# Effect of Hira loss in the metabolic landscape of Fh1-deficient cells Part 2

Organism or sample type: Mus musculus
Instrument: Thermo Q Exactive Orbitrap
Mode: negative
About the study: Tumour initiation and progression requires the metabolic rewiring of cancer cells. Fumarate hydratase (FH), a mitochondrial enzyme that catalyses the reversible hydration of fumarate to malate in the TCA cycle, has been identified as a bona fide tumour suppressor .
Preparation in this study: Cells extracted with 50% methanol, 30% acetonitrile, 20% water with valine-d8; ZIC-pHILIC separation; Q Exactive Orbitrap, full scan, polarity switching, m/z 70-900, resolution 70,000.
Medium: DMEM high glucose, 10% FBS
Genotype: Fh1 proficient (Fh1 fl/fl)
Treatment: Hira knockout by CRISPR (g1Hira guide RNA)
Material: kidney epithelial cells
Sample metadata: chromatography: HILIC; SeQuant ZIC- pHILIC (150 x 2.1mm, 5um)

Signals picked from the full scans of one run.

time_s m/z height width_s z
1082 436.845 2.4e5 5 -
1082 182.923 1.7e5 17 -
1082 169.968 1.5e5 19 -
1083 124.983 1.5e5 17 -
1083 115.001 1.4e5 6 -
1085 375.870 9.0e5 6 -
1085 734.736 4.6e5 6 -
1085 100.983 2.7e5 6 -
1085 567.802 1.8e5 5 -
1085 177.092 1.3e5 11 -
1086 562.799 8.2e5 6 -
1086 500.825 7.7e5 8 -
1086 85.030 5.5e5 66 -
1086 840.701 5.3e5 6 -
1086 668.763 1.7e5 6 -
1086 326.909 1.7e5 9 -
1086 458.833 1.6e5 6 -
1086 392.882 1.4e5 6 -
1086 432.873 1.2e5 5 -
1086 266.929 1.1e5 11 -
1086 100.997 1.0e5 5 -
1087 644.745 4.9e5 5 -
1087 394.860 4.0e5 8 -
1087 363.860 4.0e5 5 -
1087 372.878 3.9e5 8 -
1087 578.773 3.3e5 6 -
1087 284.899 3.2e5 8 -
1087 856.674 2.7e5 5 -
1087 383.857 2.6e5 5 -
1087 328.889 2.6e5 8 -
1087 293.899 2.2e5 10 -
1087 302.891 2.2e5 14 -
1087 378.866 1.5e5 5 -
1087 290.894 1.5e5 6 -
1087 312.894 1.4e5 6 -
1087 205.160 1.2e5 58 -
1087 246.930 9.5e4 9 -
1088 538.780 8.1e5 6 -
1088 118.958 6.5e5 5 -
1088 516.799 6.4e5 5 -
1088 410.834 4.6e5 6 -
1088 222.924 4.4e5 10 -
1088 434.814 3.5e5 6 -
1088 424.830 3.4e5 5 -
1088 286.917 2.7e5 8 -
1088 371.847 2.3e5 5 -
1088 187.934 2.2e5 11 -
1088 206.929 2.1e5 9 -
1088 272.901 1.9e5 8 -
1088 253.906 1.4e5 9 -
1088 556.753 1.1e5 5 -
1088 540.780 1.0e5 8 -
1088 342.883 9.5e4 8 -
1090 554.755 6.3e5 5 -
1090 488.783 5.5e5 6 -
1090 532.773 4.7e5 6 -
1090 388.852 4.5e5 9 -
1090 266.914 4.1e5 10 -
1090 368.842 3.4e5 6 -
1090 450.789 3.0e5 8 -
1090 220.945 2.4e5 13 -
1090 166.936 2.1e5 14 -
1090 344.862 2.1e5 6 -
1090 472.834 1.9e5 6 -
1090 676.693 1.5e5 4 -
1090 490.781 1.4e5 4 -
1090 375.845 1.2e5 8 -
1090 610.721 1.2e5 5 -
1090 328.867 8.5e4 5 -
1090 115.004 8.1e4 10 -
1091 161.958 5.3e5 11 -
1091 426.808 5.3e5 9 -
1091 548.747 4.0e5 8 -
1091 570.728 3.9e5 6 -
1091 306.868 2.5e5 9 -
1091 488.808 2.1e5 8 -
1091 550.745 1.4e5 4 -
1091 670.685 1.3e5 10 -
1091 692.666 1.3e5 6 -
1091 814.606 1.2e5 8 -
1091 428.806 1.0e5 5 -
1091 572.727 8.1e4 6 -
1091 708.641 8.1e4 17 -
1092 404.826 8.1e5 9 -
1092 156.952 7.5e5 11 -
1092 141.974 6.6e5 8 -
1092 466.762 3.4e5 9 -
1092 244.932 3.4e5 10 -
1092 238.898 3.4e5 11 -
1092 504.757 3.0e5 6 -
1092 586.703 2.9e5 9 -
1092 400.790 2.7e5 9 -
1092 526.764 1.3e5 9 -
1092 325.847 1.1e5 6 -
1092 648.704 9.3e4 10 -
1092 256.864 9.1e4 14 -
1092 626.695 9.0e4 6 -
1092 266.011 8.1e4 10 -
1092 184.947 6.7e4 10 -
1094 420.800 7.9e5 10 -
1094 480.738 6.4e5 10 -
1094 442.782 5.1e5 10 -
1094 564.721 3.7e5 10 -
1094 180.952 3.3e5 13 -
1094 109.041 3.0e5 5 -
1094 269.880 2.8e5 9 -
1094 504.783 2.7e5 10 -
1094 482.736 2.5e5 11 -
1094 602.676 2.1e5 10 -
1094 100.965 2.0e5 14 -
1094 114.980 1.9e5 11 -
1094 406.824 1.9e5 8 -
1094 196.906 1.7e5 10 -
1094 520.731 1.7e5 14 -
1094 172.926 1.6e5 9 -
1094 444.781 1.6e5 11 -
1094 360.836 1.5e5 9 -
1094 288.875 1.5e5 9 -
1094 566.719 1.5e5 9 -
1094 309.873 1.4e5 8 -
1094 318.864 1.4e5 6 -
1094 218.914 1.3e5 10 -
1094 304.849 1.3e5 5 -
1094 203.908 1.3e5 5 -
1094 686.659 1.2e5 13 -
1094 158.970 1.2e5 13 -
1094 262.904 1.2e5 10 -
1094 242.895 1.2e5 8 -
1094 174.918 1.1e5 10 -
1094 123.981 1.1e5 10 -
1094 588.701 1.0e5 9 -
1094 224.884 9.9e4 8 -
1094 626.721 9.2e4 15 -
1094 522.729 9.1e4 6 -
1094 407.793 8.9e4 9 -
1094 456.777 8.0e4 9 -
1094 224.166 7.8e4 46 -
1094 620.649 6.9e4 9 -
1094 90.936 6.8e4 8 -
1095 216.916 8.6e5 11 -
1095 298.862 8.5e5 9 -
1095 260.906 8.2e5 11 -
1095 338.816 4.7e5 9 -
1095 119.002 4.4e5 14 -
1095 177.931 4.4e5 9 -
1095 414.766 4.2e5 9 -
1095 254.872 4.2e5 9 -
1095 458.757 4.1e5 9 -
1095 94.993 4.0e5 15 -
1095 374.774 4.0e5 9 -
1095 156.913 3.6e5 11 -
1095 294.826 3.3e5 9 -
1095 422.798 2.4e5 11 -
1095 285.854 2.4e5 8 -
1095 520.756 2.2e5 10 -
1095 300.860 2.1e5 9 -
1095 382.844 2.0e5 11 -
1095 460.754 1.8e5 8 -
1095 542.739 1.8e5 10 -
1095 416.765 1.7e5 8 -
1095 183.965 1.6e5 14 -
1095 284.886 1.5e5 11 -
1095 210.882 1.4e5 8 -
1095 596.669 1.4e5 9 -
1095 498.711 1.4e5 8 -
1095 618.651 1.2e5 10 -
1095 474.730 1.1e5 8 -
1095 522.755 1.1e5 9 -
1095 115.004 1.1e5 46 -
1095 182.910 1.0e5 11 -
1095 680.651 9.9e4 6 -
1095 536.704 9.7e4 9 -
1095 221.150 9.5e4 49 -
1095 558.713 9.3e4 8 -
1095 134.926 9.2e4 14 -
1095 400.817 8.9e4 9 -
1095 341.820 8.0e4 8 -
1095 280.850 8.0e4 9 -
1095 604.739 7.9e4 10 -
1095 362.796 7.9e4 5 -
1095 134.970 7.7e4 10 -
1096 436.774 3.9e5 10 -
1096 496.712 3.4e5 9 -
1096 74.968 2.9e5 14 -
1096 580.695 2.5e5 10 -
1096 398.818 2.3e5 10 -
1096 438.772 1.9e5 8 -
1096 196.926 1.6e5 11 -
1096 536.730 1.4e5 5 -
1096 376.772 1.4e5 9 -
1096 144.954 1.3e5 13 -
1096 582.693 1.2e5 8 -
1096 190.892 1.2e5 11 -
1096 240.858 1.2e5 9 -
1096 620.713 1.1e5 6 -
1096 301.828 1.1e5 6 -
1096 664.677 9.0e4 13 -
1096 256.870 8.7e4 8 -
1096 376.811 8.7e4 8 -
1096 430.740 7.1e4 8 -
1097 73.030 6.8e5 39 -
1097 116.955 1.5e5 11 -
1097 137.996 8.8e4 11 -
1097 702.633 8.6e4 10 -
1099 642.695 9.3e4 11 -
1099 172.917 8.6e4 16 -
1099 101.960 7.5e4 13 -
1100 106.041 8.9e4 6 -
1100 95.980 8.0e4 29 -
1101 91.040 3.1e5 57 -
1102 128.035 9.3e5 8 -
1104 98.025 7.0e5 50 -
1106 676.693 7.4e4 11 -
1107 87.009 4.0e5 80 -
1107 554.755 1.6e5 15 -
1107 488.783 1.4e5 14 -
1107 368.842 6.6e4 19 -
1109 73.030 6.5e5 19 -
1109 432.816 4.6e5 18 1
1113 310.878 5.8e5 29 -
1113 472.809 1.8e5 19 -
1113 660.719 7.9e4 13 -
1114 416.842 4.4e5 27 1
1114 538.781 1.4e5 20 -
1114 516.800 9.3e4 18 -
1114 468.793 6.7e4 15 -
1115 424.829 8.3e4 19 -
1116 138.020 8.3e5 41 -
1116 350.871 4.4e5 29 -
1116 113.025 1.2e5 48 -
1116 644.745 7.4e4 15 -
1118 199.134 8.5e4 53 -
1120 346.855 1.0e5 28 -
1121 240.890 1.1e5 31 -
1121 78.959 8.9e4 41 -
1121 452.820 8.3e4 27 -
1123 280.882 1.1e5 27 -
1124 386.847 8.9e4 36 -
1125 98.025 6.9e5 5 -
1125 112.041 1.1e5 50 -
1125 436.846 7.2e4 20 -
1126 294.904 9.4e5 5 -
1126 184.968 9.0e5 5 -
1126 334.897 8.1e5 6 -
1126 400.868 7.7e5 5 -
1126 206.950 3.6e5 5 -
1126 268.925 3.1e5 11 -
1126 80.965 2.7e5 85 -
1126 440.861 2.4e5 5 -
1126 272.922 2.1e5 5 -
1126 312.915 2.0e5 5 -
1126 506.832 1.6e5 5 -
1126 456.835 1.6e5 27 -
1126 522.806 1.6e5 19 -
1126 408.855 1.4e5 5 -
1126 347.886 1.4e5 6 -
1126 628.771 1.1e5 17 -
1126 142.051 1.0e5 48 -
1126 330.881 9.8e4 20 -
1126 96.988 9.3e4 11 -
1126 355.873 9.0e4 19 -
1126 204.971 7.6e4 5 -
1128 129.056 3.4e5 15 -
1128 146.966 1.4e5 22 -
1129 73.030 6.3e5 6 1
1132 94.993 7.2e5 36 -
1132 129.019 9.5e4 48 -
1132 83.025 6.5e4 15 -
1135 98.025 6.7e5 4 -
1135 372.894 7.0e4 20 -
1141 142.917 1.1e5 114 -
1143 116.929 5.3e5 20 -
1144 94.993 8.3e5 18 -
1144 99.009 6.7e4 9 -
1146 264.909 1.9e5 55 -
1147 117.019 4.5e5 10 -
1147 75.009 2.3e5 24 -
1148 73.030 6.5e5 15 -
1148 224.916 2.6e5 69 -
1148 106.041 1.2e5 5 -
1148 83.025 6.8e4 14 -
1150 89.025 8.0e5 29 -
1150 370.873 1.1e5 32 -
1150 506.832 8.1e4 6 -
1150 306.922 7.2e4 70 -
1153 73.030 5.6e5 22 -
1155 84.009 4.4e5 10 -
1155 266.929 1.3e5 123 -
1155 222.915 9.9e4 138 -
1157 73.030 6.3e5 10 -
1157 146.966 1.2e5 23 -
1159 100.986 8.4e5 5 -
1161 246.930 8.8e4 70 -
1161 260.892 7.5e4 78 -
1162 90.971 2.4e5 32 -
1162 78.959 1.0e5 31 -
1164 117.019 4.9e5 20 -
1165 84.009 4.5e5 51 -
1165 180.958 1.0e5 129 -
1165 99.009 7.2e4 8 -
1167 122.968 4.7e5 5 -
1167 334.897 4.6e5 5 -
1167 400.868 4.5e5 5 -
1167 129.056 3.4e5 28 -
1167 194.906 3.0e5 17 -
1167 99.926 1.9e5 5 -
1167 416.843 1.8e5 6 -
1169 115.004 1.0e5 60 -
1171 200.958 1.4e5 171 -
1173 94.993 9.4e5 19 -
1173 73.030 6.7e5 9 -
1174 338.989 6.8e4 111 -
1176 73.030 6.5e5 6 -
1176 85.030 4.0e5 8 -
1176 80.965 2.3e5 24 -
1178 158.944 2.0e5 255 -
1179 129.056 3.1e5 15 -
1179 78.959 8.9e4 22 -
1185 117.019 4.9e5 24 -
1188 75.009 2.4e5 42 -
1189 73.030 6.4e5 26 -
1189 85.030 4.3e5 19 -
1189 87.009 4.0e5 49 -
1189 99.009 7.0e4 24 -
1192 129.056 3.3e5 32 -
1192 96.009 2.8e5 12 -
1192 142.051 1.0e5 114 -
1194 99.009 7.4e4 6 -
1194 121.051 6.6e4 52 -
1198 166.957 8.7e5 5 -
1198 122.968 7.8e5 5 -
1198 144.975 6.2e5 5 -
1198 184.968 6.1e5 5 -
1198 194.906 5.7e5 5 -
1198 334.897 3.9e5 5 -
1198 143.916 3.8e5 5 -
1198 294.904 3.6e5 5 -
1198 80.012 3.2e5 5 -
1198 400.868 3.1e5 5 -
1198 99.926 2.7e5 5 -
1198 117.929 2.6e5 5 -
1198 80.965 2.5e5 20 -
1198 140.978 2.0e5 5 -
1198 105.936 1.9e5 5 -
1198 206.950 1.8e5 5 -
1198 114.934 1.2e5 5 -
1198 268.925 1.1e5 5 -
1198 182.931 1.1e5 6 -
1198 310.878 1.0e5 5 -
1198 272.922 9.1e4 5 -
1198 160.949 8.2e4 6 -
1198 350.870 6.5e4 8 -
1201 117.019 5.0e5 12 -
1201 75.009 2.5e5 10 -
1202 98.025 6.8e5 9 -
1202 83.025 7.5e4 8 -
1203 140.966 7.2e4 135 -
1207 85.030 3.9e5 8 -
1210 78.959 7.8e4 21 -
1212 90.971 2.8e5 45 -
1215 156.943 1.4e5 155 -
1216 98.025 7.3e5 12 -
1217 118.009 7.6e4 161 -
1221 98.025 7.2e5 9 -
1221 73.030 6.1e5 9 -
1223 90.971 2.9e5 10 -
1223 134.986 9.2e4 156 -
1224 129.056 3.2e5 43 -
1226 120.972 2.2e5 155 -
1226 74.994 8.0e4 135 -
1228 90.971 2.9e5 5 -
1230 98.025 7.3e5 10 -
1231 170.102 1.7e5 45 -
1233 87.009 3.9e5 38 -
1234 106.041 1.5e5 5 -
1235 191.020 3.5e5 83 1
1235 156.949 9.5e4 109 -
1237 78.959 8.5e4 126 -
1237 121.051 7.5e4 45 -
1238 89.025 9.2e5 239 -
1238 73.030 6.2e5 6 -
1238 101.024 3.6e5 209 -
1239 109.041 2.0e5 61 -
1239 83.025 1.2e5 17 -
1239 172.970 1.1e5 147 -
1239 114.952 9.8e4 132 -
1239 224.166 9.3e4 56 -
1240 125.036 6.8e4 110 -
1243 98.025 7.1e5 10 -
1243 90.971 2.9e5 50 -
1245 73.030 6.0e5 13 -
1245 99.926 6.9e4 6 -
1247 84.009 4.4e5 37 -
1252 98.025 7.1e5 5 -
1253 80.965 2.6e5 47 -
1256 98.025 7.5e5 5 -
1259 75.009 2.5e5 73 -
1262 98.025 7.8e5 9 -
1262 117.019 5.2e5 60 -
1263 194.952 1.1e5 153 -
